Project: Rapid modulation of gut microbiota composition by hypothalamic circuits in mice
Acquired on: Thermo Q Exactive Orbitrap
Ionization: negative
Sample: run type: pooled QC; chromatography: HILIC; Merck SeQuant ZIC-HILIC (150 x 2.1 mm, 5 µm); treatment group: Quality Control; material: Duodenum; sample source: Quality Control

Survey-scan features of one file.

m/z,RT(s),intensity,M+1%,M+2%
175.0031,208,3.5e4,-,-
239.0775,211,6.7e5,-,-
164.9873,211,5.2e5,-,-
144.0678,211,3.2e5,-,-
113.0257,211,2.0e5,-,-
116.0366,211,2.0e5,-,-
263.0380,211,1.8e5,-,-
170.0470,211,1.5e5,-,-
276.9887,211,1.4e5,-,-
336.1125,211,6.4e4,-,-
648.3441,211,5.6e4,-,-
166.0520,211,4.4e4,-,-
131.0362,215,4.8e5,-,-
308.1537,215,4.0e5,16,-
71.0139,215,2.2e5,-,-
247.0630,215,2.1e5,-,-
193.0362,215,1.7e5,-,-
80.9656,215,1.1e5,-,-
229.0097,215,8.9e4,-,-
101.0255,215,8.2e4,-,-
278.9858,215,8.0e4,-,-
85.0300,215,6.7e4,-,-
136.0528,215,5.4e4,-,-
167.0030,215,4.5e4,-,-
279.1019,215,4.5e4,-,-
139.0161,215,4.5e4,-,-
206.0502,215,4.4e4,-,-
182.9209,215,4.3e4,-,-
135.0213,215,3.2e4,-,-
129.0318,215,2.4e4,-,-
850.3689,218,2.3e5,42,-
296.0807,218,2.1e5,-,-
697.4834,218,1.4e5,40,-
187.0427,218,9.0e4,-,-
210.0263,218,8.4e4,-,-
485.1656,218,7.9e4,-,-
203.9978,218,7.3e4,-,-
140.0114,218,7.3e4,-,-
109.0419,218,5.3e4,-,-
122.0260,218,5.0e4,-,-
251.0410,218,4.2e4,-,-
89.0026,218,3.5e4,-,-
164.0479,218,3.4e4,-,-
151.0160,218,3.1e4,-,-
134.8664,221,7.2e5,-,-
148.0251,221,3.2e5,-,-
136.8643,221,3.1e5,-,-
414.0647,221,3.0e5,-,-
330.0240,221,3.0e5,-,-
192.0344,221,1.5e5,-,-
138.8614,221,7.2e4,-,-
140.0365,221,7.2e4,-,-
62.9853,221,5.5e4,-,-
717.4736,221,4.4e4,-,-
485.2217,221,4.1e4,-,-
171.0786,221,3.8e4,-,-
226.0575,221,3.8e4,-,-
385.2236,221,3.6e4,-,-
131.0474,225,8.8e5,-,-
232.0651,225,7.3e5,11,6
265.0674,225,5.3e5,-,-
194.0425,225,4.8e5,-,-
150.0362,225,4.6e5,-,-
699.4993,225,4.0e5,35,14
245.9841,225,3.5e5,-,-
280.0784,225,3.0e5,-,-
169.0516,225,2.7e5,-,-
268.0305,225,1.8e5,-,-
88.0411,225,1.7e5,-,-
217.0834,225,1.5e5,-,-
302.1358,225,1.3e5,-,-
236.0053,225,1.3e5,-,-
63.9926,225,1.2e5,-,-
365.1319,225,1.2e5,-,-
286.0412,225,1.2e5,-,-
734.4619,225,1.0e5,-,-
492.2265,225,9.7e4,-,-
176.0033,225,8.6e4,-,-
138.0320,225,7.8e4,-,-
112.9828,225,6.0e4,-,-
159.8879,225,5.3e4,-,-
163.9091,225,4.7e4,-,-
156.0063,225,4.6e4,-,-
158.9920,225,4.4e4,-,-
121.0307,225,3.7e4,-,-
162.0319,225,3.7e4,-,-
154.0270,225,3.2e4,-,-
516.2905,225,3.0e4,-,-
182.9601,225,2.7e4,-,-
671.4658,228,4.5e5,42,9
304.0971,228,3.6e5,10,-
367.0931,228,2.3e5,-,-
398.1304,228,1.3e5,-,-
444.2097,228,1.1e5,-,-
335.1352,228,1.0e5,-,-
145.0152,228,7.7e4,-,-
184.9852,228,3.2e4,-,-
160.0448,231,6.3e5,-,-
378.1594,231,3.4e5,-,-
142.0521,231,2.9e5,-,-
